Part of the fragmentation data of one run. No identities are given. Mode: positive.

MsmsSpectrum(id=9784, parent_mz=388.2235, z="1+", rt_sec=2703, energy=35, ions={156.050: 100.0, 342.227: 7.3, 370.290: 18.7})

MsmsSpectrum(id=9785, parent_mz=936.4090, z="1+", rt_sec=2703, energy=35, ions={470.215: 15.3, 472.387: 9.5, 527.174: 13.3, 587.393: 12.3, 605.204: 9.4, 623.361: 14.8, 633.252: 33.2, 644.343: 57.3, 651.204: 53.5, 672.394: 9.4, 690.266: 39.0, 708.305: 41.0, 900.436: 13.0, 918.426: 100.0})

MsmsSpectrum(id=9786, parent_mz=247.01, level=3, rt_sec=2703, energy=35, ions={219.155: 100.0})

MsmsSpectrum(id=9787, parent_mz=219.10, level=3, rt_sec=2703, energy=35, ions={71.887: 4.2, 120.039: 100.0, 174.083: 5.8})

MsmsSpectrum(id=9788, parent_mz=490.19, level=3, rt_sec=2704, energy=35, ions={261.116: 13.7, 318.246: 5.1, 320.138: 18.9, 325.184: 18.2, 336.278: 7.3, 343.043: 4.8, 377.247: 11.2, 387.202: 10.1, 415.314: 6.1, 427.081: 6.0, 444.299: 21.2, 462.341: 100.0, 472.187: 70.1})

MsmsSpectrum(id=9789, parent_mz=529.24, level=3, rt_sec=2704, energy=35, ions={382.172: 9.8, 484.370: 15.0, 501.378: 100.0, 511.334: 18.5})

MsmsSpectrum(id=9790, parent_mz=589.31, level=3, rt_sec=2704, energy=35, ions={287.205: 100.0, 303.226: 86.3, 376.467: 8.6, 396.304: 6.8, 448.226: 24.8, 449.295: 16.4, 450.139: 14.8, 501.260: 12.9, 544.348: 9.3, 547.100: 9.1, 560.658: 10.2, 561.353: 14.0, 570.484: 18.9, 571.375: 67.9})

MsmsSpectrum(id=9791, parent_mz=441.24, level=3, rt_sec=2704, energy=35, ions={197.250: 5.8, 199.135: 10.7, 213.108: 11.8, 225.255: 8.9, 229.290: 33.8, 277.027: 6.0, 296.008: 5.5, 312.176: 12.1, 328.149: 24.0, 342.181: 34.6, 356.230: 18.3, 378.182: 20.3, 413.216: 100.0, 423.259: 32.2})

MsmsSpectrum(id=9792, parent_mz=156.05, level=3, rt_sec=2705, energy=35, ions={70.025: 8.5, 70.997: 6.5, 85.944: 5.9, 87.947: 100.0, 96.076: 8.9, 100.000: 23.2, 114.142: 4.0, 120.917: 4.3, 128.064: 6.0, 136.045: 12.4, 138.138: 65.2})

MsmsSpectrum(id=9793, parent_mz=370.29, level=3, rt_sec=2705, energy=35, ions={187.887: 5.3, 211.193: 4.3, 257.077: 6.7, 285.206: 5.5, 308.152: 4.7, 322.159: 5.4, 324.292: 5.4, 339.914: 14.9, 342.260: 100.0})

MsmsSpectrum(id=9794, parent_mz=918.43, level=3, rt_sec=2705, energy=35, ions={398.244: 13.6, 422.267: 17.7, 509.237: 46.4, 561.117: 11.2, 626.354: 20.4, 644.178: 12.9, 662.496: 22.2, 672.302: 21.9, 690.409: 22.2, 783.325: 33.8, 801.428: 13.1, 882.693: 26.1, 890.829: 11.6, 900.435: 100.0})

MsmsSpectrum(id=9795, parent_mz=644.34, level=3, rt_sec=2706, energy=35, ions={229.239: 100.0, 255.877: 15.4, 273.993: 15.6, 286.216: 84.7, 331.345: 29.7, 342.215: 31.5, 416.210: 48.0, 472.468: 29.4, 481.363: 14.4, 509.047: 19.7, 513.232: 27.2, 529.193: 26.8, 608.347: 16.6, 626.396: 72.6})

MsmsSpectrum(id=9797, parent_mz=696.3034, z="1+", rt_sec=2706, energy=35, ions={297.184: 15.1, 315.213: 12.8, 325.148: 17.5, 343.094: 23.7, 354.237: 28.1, 444.243: 22.7, 462.251: 45.1, 472.294: 43.9, 490.211: 100.0, 501.300: 16.1, 529.206: 56.9, 547.319: 29.8, 660.320: 22.4, 678.346: 24.2})

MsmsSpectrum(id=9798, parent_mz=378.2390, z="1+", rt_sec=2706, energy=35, ions={219.151: 11.7, 247.009: 100.0})

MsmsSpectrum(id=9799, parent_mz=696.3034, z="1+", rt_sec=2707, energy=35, ions={315.212: 13.5, 325.048: 18.0, 343.080: 20.8, 354.171: 28.7, 444.251: 18.9, 462.291: 42.0, 472.206: 38.3, 490.221: 100.0, 491.294: 20.0, 501.246: 15.6, 529.228: 57.4, 547.249: 30.8, 660.330: 22.8, 678.285: 29.7})

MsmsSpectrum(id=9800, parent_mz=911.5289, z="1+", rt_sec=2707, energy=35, ions={351.225: 11.1, 629.405: 100.0, 633.332: 8.2, 893.517: 9.3})

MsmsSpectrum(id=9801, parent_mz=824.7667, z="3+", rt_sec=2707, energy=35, ions={640.990: 37.0, 697.463: 100.0, 698.120: 23.1, 872.699: 15.4, 1079.487: 48.2, 1080.625: 16.8, 1937.206: 30.3, 1956.412: 95.0, 1968.551: 71.6, 1974.471: 18.1, 1980.805: 26.9, 1988.118: 15.1, 1989.615: 21.9, 1996.301: 21.4})

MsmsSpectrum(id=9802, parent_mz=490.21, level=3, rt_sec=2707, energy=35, ions={233.073: 6.9, 261.220: 17.5, 273.074: 5.5, 320.193: 24.5, 325.105: 26.2, 343.306: 8.1, 377.160: 8.7, 387.189: 5.3, 415.288: 8.2, 427.315: 9.8, 444.300: 31.1, 462.316: 80.5, 472.196: 100.0})

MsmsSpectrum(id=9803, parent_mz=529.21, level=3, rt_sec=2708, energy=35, ions={337.085: 6.1, 354.307: 5.6, 382.210: 13.9, 416.374: 9.8, 484.147: 25.8, 501.409: 100.0, 511.343: 29.0})

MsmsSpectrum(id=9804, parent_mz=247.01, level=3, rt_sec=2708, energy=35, ions={219.163: 100.0})

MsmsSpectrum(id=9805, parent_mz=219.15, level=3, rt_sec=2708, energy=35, ions={120.004: 100.0, 174.081: 8.2})

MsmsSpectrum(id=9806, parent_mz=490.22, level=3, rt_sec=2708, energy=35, ions={233.223: 4.8, 261.125: 17.3, 297.106: 4.8, 320.224: 18.9, 325.144: 30.5, 336.277: 12.4, 343.271: 5.7, 377.300: 10.3, 387.192: 13.7, 415.172: 12.2, 444.292: 32.2, 445.311: 5.6, 462.320: 79.4, 472.293: 100.0})

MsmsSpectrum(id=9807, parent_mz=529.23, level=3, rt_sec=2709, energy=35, ions={296.967: 4.5, 382.150: 11.3, 416.195: 4.4, 472.363: 4.8, 483.485: 6.4, 484.225: 20.9, 501.263: 100.0, 511.320: 17.9})

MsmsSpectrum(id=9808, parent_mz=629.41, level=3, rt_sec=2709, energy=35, ions={252.025: 9.8, 279.239: 8.4, 323.280: 27.3, 351.361: 100.0, 532.253: 39.6})

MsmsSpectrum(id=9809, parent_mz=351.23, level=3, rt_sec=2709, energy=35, ions={254.178: 16.9, 264.355: 4.2, 323.241: 100.0})

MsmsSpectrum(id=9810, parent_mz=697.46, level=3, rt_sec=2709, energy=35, ions={534.954: 26.2, 541.977: 5.1, 584.333: 30.2, 584.987: 7.6, 591.552: 63.5, 597.672: 5.9, 632.365: 12.6, 633.295: 6.4, 640.980: 100.0, 641.633: 38.5, 648.110: 84.1, 675.609: 10.0, 683.536: 17.6, 688.804: 37.2})

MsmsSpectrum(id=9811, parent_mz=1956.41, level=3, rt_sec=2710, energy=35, ions={1827.891: 19.7, 1839.044: 7.0, 1875.181: 100.0, 1900.645: 17.1, 1912.254: 13.5, 1923.510: 13.9, 1925.354: 9.4, 1929.878: 6.0, 1932.441: 7.7, 1934.105: 12.8, 1937.330: 13.5, 1939.603: 13.7, 1952.097: 5.5})

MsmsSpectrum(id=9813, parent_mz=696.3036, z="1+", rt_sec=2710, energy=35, ions={315.228: 15.4, 325.078: 11.3, 343.163: 21.3, 354.234: 28.1, 444.297: 20.6, 462.310: 46.5, 472.263: 50.6, 490.214: 100.0, 501.279: 17.5, 519.339: 10.9, 529.318: 54.7, 547.347: 31.5, 660.329: 18.9, 678.421: 24.1})

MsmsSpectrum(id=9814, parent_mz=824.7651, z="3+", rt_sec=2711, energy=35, ions={641.108: 25.5, 697.663: 100.0, 764.549: 6.1, 872.484: 8.7, 873.154: 7.3, 1079.563: 35.2, 1080.530: 13.9, 1095.849: 9.4, 1871.582: 18.1, 1924.927: 11.4, 1962.018: 7.1, 1979.914: 15.2, 1980.703: 9.7, 1999.799: 29.6})

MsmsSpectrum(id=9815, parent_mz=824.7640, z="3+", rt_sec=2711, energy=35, ions={641.132: 49.5, 697.454: 100.0, 698.100: 71.4, 764.669: 13.7, 872.760: 22.7, 1079.548: 56.0, 1080.570: 28.0, 1095.854: 14.2, 1891.433: 15.9, 1937.734: 11.9, 1945.058: 17.0, 1968.609: 74.4, 1989.926: 24.5, 1996.905: 12.7})

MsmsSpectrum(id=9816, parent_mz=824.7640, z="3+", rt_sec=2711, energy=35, ions={640.967: 19.0, 697.470: 69.5, 872.607: 11.3, 1079.568: 36.6, 1858.697: 12.2, 1908.120: 18.4, 1935.008: 13.0, 1971.721: 13.5, 1983.122: 14.3, 1986.633: 11.3, 1992.331: 100.0, 1994.264: 25.2, 1995.348: 19.5, 1998.231: 55.8})

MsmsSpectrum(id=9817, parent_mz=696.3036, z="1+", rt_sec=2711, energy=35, ions={315.248: 15.3, 325.092: 16.2, 343.100: 22.3, 354.138: 22.7, 444.314: 21.5, 462.269: 45.6, 472.256: 43.6, 490.239: 100.0, 491.260: 26.1, 501.271: 16.0, 529.240: 56.2, 547.268: 33.7, 660.372: 21.8, 678.340: 23.5})

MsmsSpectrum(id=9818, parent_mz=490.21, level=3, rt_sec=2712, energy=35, ions={233.193: 10.1, 261.142: 13.4, 273.054: 7.3, 320.167: 13.9, 325.130: 22.6, 336.144: 4.7, 377.363: 5.6, 387.187: 17.4, 415.312: 4.5, 427.176: 8.8, 444.234: 35.5, 445.294: 14.7, 462.294: 100.0, 472.232: 86.5})

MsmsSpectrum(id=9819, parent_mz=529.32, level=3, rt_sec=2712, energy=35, ions={262.154: 4.6, 297.302: 10.4, 382.118: 18.8, 416.329: 11.0, 456.547: 4.0, 483.684: 9.5, 484.319: 29.6, 501.318: 100.0, 511.286: 23.3})

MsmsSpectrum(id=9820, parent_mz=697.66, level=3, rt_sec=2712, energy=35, ions={535.032: 9.5, 541.895: 5.4, 575.962: 5.9, 584.568: 41.5, 591.337: 45.9, 591.999: 10.2, 627.057: 11.3, 634.266: 5.1, 641.077: 100.0, 648.033: 64.1, 683.453: 23.4, 684.146: 8.5, 688.762: 21.0})

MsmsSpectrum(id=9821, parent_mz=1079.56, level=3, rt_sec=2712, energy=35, ions={323.277: 8.0, 469.280: 16.7, 548.349: 15.8, 603.232: 7.8, 611.279: 8.3, 676.602: 9.9, 711.288: 31.3, 729.349: 100.0, 797.468: 24.8, 880.494: 19.3, 885.380: 9.0, 898.588: 16.6, 982.531: 16.0, 1061.627: 25.1})

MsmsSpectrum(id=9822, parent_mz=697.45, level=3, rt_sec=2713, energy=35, ions={534.840: 25.1, 542.304: 6.4, 584.553: 32.2, 591.341: 50.5, 592.038: 23.3, 632.521: 6.6, 633.652: 4.2, 641.108: 100.0, 647.856: 58.1, 648.592: 24.0, 675.546: 5.0, 683.767: 27.9, 688.852: 24.8, 689.630: 5.0})

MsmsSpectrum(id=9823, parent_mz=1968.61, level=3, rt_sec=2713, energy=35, ions={1658.660: 8.9, 1860.714: 14.3, 1863.806: 16.0, 1872.629: 9.9, 1917.787: 8.3, 1921.652: 10.7, 1927.844: 9.4, 1933.198: 74.7, 1936.826: 14.2, 1943.808: 16.4, 1950.505: 26.0, 1951.642: 100.0, 1960.239: 31.2, 1966.406: 12.0})

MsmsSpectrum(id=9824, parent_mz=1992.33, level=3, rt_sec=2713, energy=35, ions={1823.286: 28.8, 1853.504: 16.3, 1921.288: 20.7, 1942.424: 13.4, 1944.877: 57.7, 1946.017: 31.1, 1968.753: 9.7, 1971.577: 39.6, 1972.612: 100.0, 1975.529: 40.0, 1976.146: 11.9, 1986.081: 13.7, 1988.968: 9.4, 1990.561: 12.9})

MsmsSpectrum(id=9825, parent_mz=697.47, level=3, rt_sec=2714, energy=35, ions={534.910: 14.4, 577.402: 12.0, 582.381: 6.7, 584.501: 25.4, 591.594: 55.4, 595.561: 7.1, 624.032: 7.7, 632.462: 6.5, 639.311: 6.5, 640.962: 100.0, 647.891: 70.9, 679.969: 7.7, 683.600: 49.6, 688.593: 51.6})

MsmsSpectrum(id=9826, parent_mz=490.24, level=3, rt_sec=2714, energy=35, ions={233.083: 8.9, 261.162: 17.3, 297.273: 5.2, 318.176: 6.6, 320.245: 27.4, 325.088: 33.1, 336.308: 7.4, 343.270: 6.5, 377.167: 17.1, 387.184: 20.9, 427.186: 6.2, 444.239: 45.8, 462.381: 100.0, 472.189: 91.3})

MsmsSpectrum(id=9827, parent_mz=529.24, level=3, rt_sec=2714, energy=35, ions={264.271: 4.3, 325.314: 7.1, 382.113: 23.1, 400.125: 4.5, 484.248: 38.3, 501.345: 100.0, 511.425: 20.7})

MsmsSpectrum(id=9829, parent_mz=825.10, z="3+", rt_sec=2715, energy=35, ions={641.052: 24.5, 697.604: 100.0, 729.373: 4.2, 764.569: 6.5, 872.688: 16.3, 1079.543: 35.8, 1080.542: 12.6, 1095.772: 9.6, 1192.511: 5.5, 1920.715: 21.0, 1925.700: 6.1, 1935.243: 4.6, 1968.766: 15.9, 1977.693: 7.6})

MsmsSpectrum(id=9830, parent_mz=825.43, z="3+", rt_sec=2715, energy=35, ions={640.937: 18.5, 641.692: 12.0, 697.709: 100.0, 698.612: 5.5, 764.620: 7.4, 872.797: 12.3, 1079.539: 33.0, 1080.557: 13.8, 1095.878: 8.7, 1192.626: 4.3, 1954.222: 7.7, 1978.901: 4.5, 1982.024: 10.7, 1988.804: 4.7})

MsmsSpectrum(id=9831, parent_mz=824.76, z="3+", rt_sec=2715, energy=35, ions={697.469: 33.8, 1079.522: 20.2, 1901.966: 31.9, 1906.522: 51.9, 1918.174: 22.8, 1922.909: 50.2, 1928.140: 32.3, 1941.413: 54.3, 1955.772: 36.3, 1957.927: 16.3, 1974.145: 29.3, 1977.795: 12.4, 1980.165: 100.0, 1991.894: 21.8})

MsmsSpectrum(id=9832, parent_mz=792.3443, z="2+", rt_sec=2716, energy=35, ions={466.382: 19.1, 580.437: 54.6, 661.331: 32.6, 669.469: 21.5, 676.495: 19.8, 706.378: 67.7, 718.146: 35.7, 726.933: 100.0, 769.327: 15.4, 774.282: 72.6, 775.088: 30.1, 778.577: 21.1, 783.483: 51.7, 1280.699: 16.4})

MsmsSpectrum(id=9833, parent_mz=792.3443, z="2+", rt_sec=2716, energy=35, ions={580.357: 23.4, 643.373: 7.1, 661.148: 17.2, 669.575: 17.4, 706.590: 48.7, 718.150: 26.5, 719.082: 12.9, 727.135: 100.0, 769.639: 11.3, 774.615: 57.7, 775.543: 15.2, 778.645: 13.9, 783.603: 47.6, 1280.614: 8.5})

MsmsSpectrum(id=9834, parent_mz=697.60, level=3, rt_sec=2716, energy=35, ions={534.969: 27.0, 584.304: 41.2, 585.028: 7.5, 591.526: 100.0, 623.958: 9.8, 626.768: 10.2, 632.363: 10.0, 640.970: 93.7, 641.579: 34.3, 648.020: 91.6, 674.686: 11.5, 683.658: 29.0, 688.695: 44.0, 689.403: 20.3})

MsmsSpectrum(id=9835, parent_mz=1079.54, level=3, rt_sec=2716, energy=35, ions={351.243: 15.1, 548.308: 32.4, 611.415: 21.2, 704.501: 37.1, 711.422: 39.5, 729.503: 100.0, 769.570: 19.2, 797.402: 41.1, 880.553: 32.8, 898.466: 39.7, 944.709: 17.3, 982.430: 21.8, 992.531: 20.1, 1061.672: 62.3})

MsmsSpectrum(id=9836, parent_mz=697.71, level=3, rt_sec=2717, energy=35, ions={534.777: 11.2, 535.465: 5.8, 582.589: 5.5, 584.534: 34.0, 591.495: 60.8, 633.347: 6.4, 639.165: 7.4, 641.109: 100.0, 648.073: 58.0, 679.997: 5.3, 683.539: 21.1, 684.251: 15.9, 688.832: 30.2, 689.515: 6.8})

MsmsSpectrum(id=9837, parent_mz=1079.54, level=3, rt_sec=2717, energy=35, ions={461.416: 12.2, 603.533: 13.5, 611.373: 12.6, 704.399: 22.8, 711.473: 25.0, 729.318: 100.0, 769.622: 17.5, 797.463: 33.7, 867.675: 11.1, 880.429: 14.9, 885.425: 14.2, 898.466: 21.7, 982.640: 28.9, 1061.495: 24.0})

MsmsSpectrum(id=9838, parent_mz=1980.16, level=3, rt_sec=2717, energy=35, ions={1843.172: 20.5, 1881.667: 77.0, 1885.831: 34.9, 1897.864: 68.6, 1899.942: 26.4, 1917.175: 63.7, 1929.513: 100.0, 1936.247: 24.0, 1943.144: 48.1, 1954.674: 37.4, 1965.176: 63.6, 1974.675: 42.8, 1977.210: 51.4, 1978.632: 75.1})

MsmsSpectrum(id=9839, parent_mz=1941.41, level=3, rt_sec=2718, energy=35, ions={1799.704: 8.4, 1827.935: 100.0, 1842.950: 10.6, 1883.830: 4.8, 1893.426: 4.8, 1898.656: 13.7, 1908.238: 7.2, 1912.745: 30.7, 1936.362: 7.3})

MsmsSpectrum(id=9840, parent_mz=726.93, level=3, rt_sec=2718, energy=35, ions={613.064: 13.3, 624.981: 17.3, 640.930: 28.5, 652.968: 12.8, 654.215: 11.5, 661.666: 14.5, 663.009: 18.4, 670.549: 12.5, 690.836: 11.3, 696.480: 9.3, 704.168: 20.8, 709.333: 54.8, 712.981: 51.1, 718.017: 100.0})

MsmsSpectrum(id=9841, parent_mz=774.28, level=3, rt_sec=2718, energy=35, ions={643.343: 41.8, 682.481: 38.7, 695.331: 41.8, 696.439: 38.9, 708.974: 95.3, 710.667: 39.6, 718.122: 100.0, 736.518: 38.3, 737.233: 46.0, 745.493: 40.6, 752.985: 63.4, 756.360: 54.3, 756.962: 52.9, 760.720: 85.0})

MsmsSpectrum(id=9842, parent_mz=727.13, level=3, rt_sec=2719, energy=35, ions={546.336: 11.4, 632.280: 11.8, 640.890: 8.7, 641.576: 11.7, 661.134: 16.6, 662.133: 29.8, 683.146: 13.6, 688.892: 9.0, 691.203: 15.2, 704.337: 15.5, 709.183: 21.4, 709.874: 26.1, 713.016: 40.5, 718.245: 100.0})

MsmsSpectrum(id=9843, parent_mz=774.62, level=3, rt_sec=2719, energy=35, ions={415.510: 29.6, 562.351: 55.1, 564.231: 24.6, 674.913: 23.4, 695.499: 28.0, 697.862: 25.4, 709.475: 100.0, 710.458: 91.3, 718.190: 81.7, 724.154: 26.4, 726.238: 37.8, 736.986: 68.1, 744.219: 26.1, 760.807: 50.9})

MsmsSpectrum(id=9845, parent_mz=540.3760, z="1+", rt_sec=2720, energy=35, ions={312.135: 9.8, 397.268: 18.5, 425.202: 100.0})

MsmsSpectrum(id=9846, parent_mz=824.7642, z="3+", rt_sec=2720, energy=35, ions={641.164: 26.8, 697.657: 100.0, 698.555: 5.0, 872.559: 8.9, 873.258: 7.9, 1079.572: 35.6, 1080.587: 16.6, 1095.934: 9.6, 1146.466: 4.4, 1192.598: 4.9, 1952.558: 4.2, 1965.129: 6.7, 1978.284: 4.1, 1988.936: 14.2})

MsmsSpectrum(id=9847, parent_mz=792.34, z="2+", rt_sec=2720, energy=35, ions={466.331: 11.7, 580.298: 39.0, 661.335: 28.3, 676.465: 20.4, 706.387: 58.0, 718.065: 34.0, 726.929: 100.0, 756.630: 15.6, 761.784: 13.2, 769.680: 20.3, 774.557: 74.8, 778.611: 12.6, 783.525: 46.3, 1280.582: 11.1})

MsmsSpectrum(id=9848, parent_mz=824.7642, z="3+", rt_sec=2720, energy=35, ions={640.948: 35.5, 697.487: 100.0, 806.376: 11.4, 872.534: 24.6, 1079.538: 59.3, 1938.371: 18.6, 1944.770: 15.6, 1953.364: 21.5, 1966.019: 32.3, 1974.439: 23.6, 1977.012: 31.3, 1986.261: 11.9, 1993.482: 53.5, 1997.895: 64.0})

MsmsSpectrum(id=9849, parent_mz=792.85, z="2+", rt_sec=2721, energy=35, ions={580.315: 25.6, 643.244: 12.0, 661.191: 23.5, 669.471: 14.9, 706.613: 49.1, 718.163: 28.5, 727.106: 100.0, 761.673: 10.7, 769.708: 18.7, 774.384: 38.1, 775.083: 39.1, 778.668: 16.0, 783.652: 62.4, 1280.666: 11.9})

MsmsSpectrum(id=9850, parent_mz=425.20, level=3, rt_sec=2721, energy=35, ions={312.218: 41.3, 326.103: 38.0, 380.350: 5.6, 397.237: 100.0})

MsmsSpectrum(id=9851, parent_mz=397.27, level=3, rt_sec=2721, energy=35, ions={253.219: 6.6, 267.177: 15.4, 281.161: 100.0, 284.195: 4.1, 312.046: 25.6, 326.109: 31.8, 380.312: 60.7})

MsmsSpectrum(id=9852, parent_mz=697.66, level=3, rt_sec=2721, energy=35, ions={535.074: 15.8, 541.901: 6.0, 584.601: 30.8, 591.353: 39.4, 592.085: 17.4, 623.905: 4.3, 626.819: 4.3, 632.671: 15.4, 633.723: 5.8, 641.109: 100.0, 648.143: 52.1, 649.030: 4.1, 683.630: 29.7, 688.796: 28.1})

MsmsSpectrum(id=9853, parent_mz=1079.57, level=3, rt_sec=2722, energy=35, ions={447.302: 17.0, 548.431: 15.2, 611.529: 9.5, 704.326: 9.9, 711.400: 17.4, 729.250: 100.0, 751.638: 10.2, 769.324: 19.3, 797.445: 34.0, 854.524: 14.8, 880.578: 21.2, 898.460: 9.9, 982.517: 21.2, 1061.583: 43.8})

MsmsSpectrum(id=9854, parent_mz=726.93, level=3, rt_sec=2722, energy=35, ions={503.293: 13.9, 632.295: 16.1, 640.452: 13.5, 653.929: 16.6, 661.475: 35.5, 667.130: 18.8, 669.190: 26.0, 670.641: 12.8, 680.420: 17.7, 689.155: 14.8, 705.407: 13.0, 709.538: 46.5, 712.934: 62.5, 717.943: 100.0})

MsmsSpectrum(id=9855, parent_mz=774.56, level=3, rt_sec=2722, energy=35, ions={528.173: 22.9, 539.928: 27.3, 562.113: 36.0, 575.680: 20.2, 662.630: 21.5, 700.581: 27.4, 708.775: 27.2, 709.534: 50.5, 717.825: 100.0, 743.056: 32.9, 756.310: 59.4, 757.110: 25.0, 760.466: 59.9, 765.892: 40.0})

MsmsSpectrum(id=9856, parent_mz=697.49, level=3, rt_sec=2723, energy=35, ions={481.570: 7.6, 534.837: 25.2, 591.772: 11.5, 595.165: 6.9, 600.499: 10.7, 641.016: 100.0, 643.930: 8.4, 664.265: 12.3, 674.676: 67.3, 688.905: 81.2})

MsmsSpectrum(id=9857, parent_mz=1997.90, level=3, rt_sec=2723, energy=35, ions={1869.670: 20.6, 1886.734: 17.2, 1899.532: 21.1, 1922.223: 16.9, 1932.343: 79.5, 1938.098: 23.4, 1949.561: 69.9, 1951.314: 19.7, 1966.829: 78.7, 1970.227: 23.4, 1984.829: 49.4, 1986.848: 39.5, 1988.354: 100.0, 1989.727: 22.3})

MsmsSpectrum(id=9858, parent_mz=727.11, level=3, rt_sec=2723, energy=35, ions={586.275: 9.0, 606.383: 9.2, 640.962: 12.5, 641.574: 11.1, 652.737: 26.1, 653.819: 9.0, 656.950: 11.9, 670.179: 35.2, 689.464: 14.4, 696.666: 17.9, 704.122: 18.5, 709.265: 48.9, 713.165: 38.8, 718.153: 100.0})

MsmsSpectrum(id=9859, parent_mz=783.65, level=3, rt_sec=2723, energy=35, ions={265.428: 12.9, 595.005: 14.9, 646.660: 37.5, 660.251: 23.4, 689.143: 19.5, 718.177: 100.0, 726.923: 85.3, 727.630: 19.2, 748.471: 14.0, 760.529: 15.3, 761.785: 37.3, 769.891: 37.9, 774.587: 17.5, 775.453: 21.0})

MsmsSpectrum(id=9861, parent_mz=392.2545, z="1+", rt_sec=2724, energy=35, ions={199.154: 19.6, 227.009: 100.0})

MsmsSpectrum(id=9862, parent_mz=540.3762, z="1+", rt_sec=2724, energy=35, ions={312.154: 9.2, 397.402: 15.5, 425.204: 100.0})

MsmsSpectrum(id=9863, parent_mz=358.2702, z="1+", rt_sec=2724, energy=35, ions={199.067: 11.1, 227.001: 100.0})

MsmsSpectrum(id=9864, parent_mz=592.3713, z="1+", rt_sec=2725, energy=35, ions={235.092: 13.4, 345.239: 8.3, 348.120: 11.5, 366.160: 30.0, 390.155: 26.6, 433.212: 21.3, 461.245: 100.0, 546.301: 7.2, 574.276: 41.5})

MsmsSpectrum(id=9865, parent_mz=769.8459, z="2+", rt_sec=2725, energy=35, ions={281.310: 52.8, 316.366: 52.5, 522.044: 38.0, 541.438: 86.4, 558.369: 60.5, 576.358: 69.2, 586.544: 45.2, 634.661: 45.6, 638.435: 100.0, 741.330: 49.4, 751.504: 83.6, 752.706: 56.6, 797.380: 44.3, 912.867: 54.7})

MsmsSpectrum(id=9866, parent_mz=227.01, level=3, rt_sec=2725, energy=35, ions={199.124: 100.0})

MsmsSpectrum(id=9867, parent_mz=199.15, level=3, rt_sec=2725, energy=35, ions={85.941: 100.0, 114.128: 7.9, 169.789: 5.2, 170.793: 8.9})

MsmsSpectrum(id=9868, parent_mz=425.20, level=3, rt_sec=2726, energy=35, ions={312.070: 44.4, 326.169: 40.7, 380.266: 8.5, 397.245: 100.0})

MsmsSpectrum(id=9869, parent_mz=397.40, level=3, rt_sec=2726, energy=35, ions={253.284: 10.5, 267.138: 18.2, 281.130: 100.0, 312.086: 40.1, 326.056: 28.0, 380.166: 58.8})

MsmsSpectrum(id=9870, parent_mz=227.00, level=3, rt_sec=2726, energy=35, ions={199.062: 100.0})

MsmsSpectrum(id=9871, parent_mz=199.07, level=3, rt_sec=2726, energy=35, ions={85.974: 100.0, 170.704: 8.4})

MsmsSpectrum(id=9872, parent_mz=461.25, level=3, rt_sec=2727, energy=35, ions={253.197: 4.0, 298.161: 10.0, 303.222: 4.9, 348.202: 62.8, 376.291: 10.8, 390.271: 23.5, 416.320: 10.1, 433.212: 100.0})

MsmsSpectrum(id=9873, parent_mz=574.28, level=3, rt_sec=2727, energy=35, ions={411.195: 10.8, 433.285: 9.7, 461.196: 100.0, 489.295: 13.0, 529.330: 23.6, 546.317: 71.5, 556.410: 7.8})

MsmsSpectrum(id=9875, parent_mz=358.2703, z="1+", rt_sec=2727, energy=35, ions={199.049: 11.7, 227.004: 100.0})

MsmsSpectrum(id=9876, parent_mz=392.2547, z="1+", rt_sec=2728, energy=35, ions={199.058: 17.4, 227.020: 100.0})

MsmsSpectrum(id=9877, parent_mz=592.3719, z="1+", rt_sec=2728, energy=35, ions={227.087: 6.4, 235.112: 12.9, 345.181: 9.2, 348.110: 7.4, 366.181: 30.8, 390.252: 21.7, 394.217: 6.8, 433.196: 22.3, 461.163: 100.0, 473.261: 4.5, 546.461: 5.9, 574.409: 37.3})

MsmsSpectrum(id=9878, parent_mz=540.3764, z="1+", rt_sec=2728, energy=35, ions={312.175: 8.6, 397.313: 16.1, 425.195: 100.0})

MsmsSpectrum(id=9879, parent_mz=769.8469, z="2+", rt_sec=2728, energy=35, ions={266.951: 28.1, 314.148: 22.5, 358.458: 29.7, 373.409: 22.4, 400.275: 23.6, 413.453: 24.9, 526.359: 100.0, 605.468: 52.5, 621.388: 53.0, 623.172: 25.5, 638.453: 44.9, 639.502: 57.6, 657.391: 28.5, 752.592: 64.7})

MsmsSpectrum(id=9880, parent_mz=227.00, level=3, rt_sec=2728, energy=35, ions={199.046: 100.0})

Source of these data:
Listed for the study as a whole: food metagenome, blank sample
Instrument: LTQ-FT (Thermo Fisher Scientific)
Sample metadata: organism: food metagenome; food: Natto
Data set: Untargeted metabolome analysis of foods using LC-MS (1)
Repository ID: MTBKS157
